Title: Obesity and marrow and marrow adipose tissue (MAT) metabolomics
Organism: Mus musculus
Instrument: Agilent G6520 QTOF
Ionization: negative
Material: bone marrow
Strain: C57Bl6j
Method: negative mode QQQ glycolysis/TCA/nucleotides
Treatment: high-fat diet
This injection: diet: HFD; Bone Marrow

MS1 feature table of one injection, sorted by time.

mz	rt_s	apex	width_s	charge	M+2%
689.526	142	1.6e3	5	-	-
433.241	142	1.5e3	4	-	-
605.340	142	1.3e3	6	-	-
616.473	143	5.5e3	6	1	21
837.538	143	3.1e3	5	-	-
435.256	143	2.8e3	4	-	-
759.536	143	2.4e3	6	-	-
686.496	143	2.0e3	7	-	-
642.488	143	1.6e3	5	-	-
862.547	143	1.6e3	6	-	-
296.084	144	3.5e3	6	1	-
685.494	144	2.7e3	5	-	-
356.106	145	4.3e3	7	-	-
301.106	145	3.4e3	9	-	-
588.464	145	1.7e3	7	-	-
459.296	146	5.6e3	7	-	-
574.454	146	4.3e3	7	1	16
291.071	148	2.4e3	5	-	-
492.347	148	2.1e3	6	1	-
351.223	149	4.1e3	4	-	-
395.255	149	4.1e3	6	1	-
479.187	149	3.3e3	6	-	-
474.354	149	3.0e3	7	-	-
557.340	149	2.1e3	6	-	-
759.521	149	1.8e3	5	-	-
227.072	149	1.5e3	13	-	-
365.237	149	1.4e3	6	-	-
805.487	149	1.3e3	4	-	-
321.212	150	5.5e3	6	1	-
513.313	150	3.6e3	7	1	-
488.317	150	2.4e3	8	-	-
423.413	150	1.3e3	5	-	-
601.364	150	1.3e3	5	-	-
472.348	151	3.6e3	6	-	-
693.476	151	2.0e3	6	1	-
717.495	151	1.3e3	6	-	-
367.228	152	6.2e3	6	1	14
485.285	152	3.8e3	7	-	-
323.191	152	3.7e3	7	-	-
446.334	152	2.1e3	7	-	-
486.294	152	2.0e3	9	-	-
506.326	152	1.8e3	7	-	-
411.244	152	1.6e3	14	-	-
538.264	153	4.1e3	8	1	-
504.310	153	3.9e3	8	-	-
537.253	153	3.5e3	6	-	-
522.270	153	2.5e3	9	1	-
582.246	153	1.7e3	6	-	-
558.240	154	4.2e3	9	1	-
200.057	154	3.0e3	30	-	-
349.207	154	2.6e3	5	-	-
395.388	154	2.5e3	6	-	-
439.370	154	2.2e3	7	-	-
329.087	154	2.1e3	4	-	-
494.247	154	2.0e3	8	-	-
368.146	154	1.9e3	11	-	-
112.049	154	1.5e3	12	-	-
505.307	154	1.4e3	6	-	-
554.241	154	1.3e3	6	-	-
574.215	154	1.3e3	7	-	-
413.342	155	2.7e3	8	1	-
393.375	155	2.7e3	7	-	-
536.253	155	2.4e3	9	-	-
560.247	155	1.9e3	6	-	-
498.264	155	1.7e3	8	-	-
313.098	155	1.6e3	6	-	-
510.231	156	4.1e3	8	1	27
226.084	156	1.6e3	26	-	-
407.351	156	1.3e3	7	-	-
353.340	157	4.9e3	5	1	-
450.268	157	4.8e3	5	1	-
110.028	157	4.3e3	14	-	-
391.356	157	4.0e3	8	1	-
250.145	157	3.6e3	6	-	-
414.268	157	1.9e3	6	-	-
474.265	157	1.8e3	7	-	-
540.276	157	1.4e3	9	-	-
294.136	158	6.2e3	6	-	-
383.144	158	4.4e3	6	1	-
434.243	158	2.5e3	7	-	-
737.536	158	1.3e3	8	-	-
399.129	158	1.3e3	4	-	-
410.239	159	4.1e3	8	-	-
389.335	159	2.2e3	5	-	-
397.334	159	2.1e3	10	-	-
183.013	159	1.6e3	11	-	-
412.253	159	1.4e3	7	-	-
400.291	159	1.4e3	4	-	-
385.312	160	6.0e3	8	-	-
369.129	160	4.2e3	7	1	43
423.382	160	2.0e3	9	-	-
351.325	160	1.6e3	5	-	-
172.959	160	1.6e3	27	-	-
909.551	162	6.3e3	9	1	-
275.169	162	5.4e3	11	1	-
337.189	162	5.3e3	8	-	-
911.567	162	4.9e3	9	1	-
913.581	162	3.4e3	9	1	-
301.022	162	1.5e3	25	-	-
907.537	163	2.6e3	11	1	-
395.277	163	1.9e3	6	1	-
905.523	164	2.4e3	10	1	-
516.277	164	1.7e3	11	1	-
152.042	164	1.6e3	36	-	-
867.542	164	1.6e3	11	1	-
324.188	165	2.7e3	6	-	-
393.256	165	1.3e3	9	-	-
843.540	166	4.9e3	11	1	-
384.264	166	2.9e3	9	-	-
845.555	167	3.4e3	12	1	-
847.567	167	2.2e3	13	1	26
354.305	167	1.7e3	9	-	-
239.077	167	1.5e3	17	-	-
855.507	168	2.2e3	10	1	-
527.340	168	2.1e3	11	-	-
212.980	168	2.0e3	11	-	-
382.245	168	1.7e3	6	-	-
381.236	168	1.4e3	8	-	-
379.252	169	6.3e3	8	1	-
400.343	169	4.9e3	10	-	-
819.539	169	2.0e3	11	1	-
571.305	169	1.8e3	9	-	-
401.341	169	1.5e3	6	-	-
901.547	169	2.4e3	10	1	-
325.271	170	6.1e3	14	-	-
334.209	170	2.7e3	11	-	-
407.314	170	2.6e3	11	-	-
315.140	170	2.5e3	10	-	-
548.327	170	1.8e3	10	-	-
374.267	170	1.3e3	6	-	-
398.329	171	6.0e3	11	-	-
293.249	171	5.0e3	6	-	-
525.325	171	3.9e3	11	-	-
259.244	171	2.6e3	10	-	-
831.507	171	2.1e3	9	-	-
807.505	171	2.0e3	10	1	-
383.346	171	2.0e3	8	-	-
209.083	171	1.9e3	8	-	-
585.480	171	1.8e3	9	-	-
493.322	171	1.3e3	9	-	-
409.285	171	1.2e3	9	-	-
377.238	172	6.4e3	11	1	-
295.140	172	4.1e3	9	-	-
627.501	172	3.8e3	10	1	-
547.309	172	2.7e3	12	-	-
291.228	172	2.4e3	6	-	-
399.327	172	2.0e3	5	-	-
546.322	172	1.8e3	6	-	-
495.120	172	1.6e3	7	-	-
585.343	172	1.5e3	21	-	-
402.232	172	1.4e3	8	-	-
821.553	172	1.4e3	13	-	-
766.540	173	4.1e3	25	-	-
524.329	173	3.6e3	10	-	-
375.289	173	3.5e3	9	-	-
537.323	173	3.3e3	10	-	-
324.260	173	1.7e3	5	-	-
426.235	173	1.6e3	8	-	-
538.341	173	1.5e3	12	-	-
374.151	173	1.5e3	9	-	-
774.541	173	1.5e3	24	-	-
443.306	173	1.4e3	6	-	-
750.545	174	3.6e3	25	1	-
536.315	174	3.1e3	10	-	-
523.308	174	3.1e3	9	-	-
722.514	174	3.0e3	26	-	-
396.312	174	2.4e3	11	-	-
461.312	174	2.4e3	12	-	-
583.466	174	1.6e3	6	-	-
500.294	174	1.6e3	11	-	-
724.525	174	1.4e3	25	-	-
436.294	174	1.3e3	15	-	-
728.560	174	1.2e3	25	-	-
315.210	175	4.2e3	10	-	-
373.292	175	3.3e3	4	-	-
559.468	175	3.1e3	8	-	-
371.264	175	2.6e3	7	-	-
480.305	175	1.9e3	9	-	-
557.451	176	2.7e3	7	-	-
427.324	176	2.3e3	5	-	-
499.320	176	2.2e3	12	-	-
522.323	176	2.0e3	10	-	-
764.527	176	1.9e3	26	-	-
738.516	176	1.6e3	26	1	-
768.539	176	1.2e3	24	-	-
265.217	177	4.0e3	10	-	-
498.344	177	3.2e3	11	-	-
435.299	177	2.9e3	11	-	-
459.297	177	1.9e3	9	-	-
249.974	177	1.8e3	13	-	-
792.545	177	1.3e3	20	-	-
533.449	178	1.9e3	8	-	-
613.240	178	1.4e3	10	-	-
207.139	179	5.6e3	13	-	-
275.203	179	4.5e3	11	-	-
567.247	179	3.5e3	11	-	-
370.298	179	2.1e3	8	-	-
409.300	179	1.4e3	8	-	-
530.279	179	1.4e3	7	-	-
505.262	180	3.3e3	11	-	-
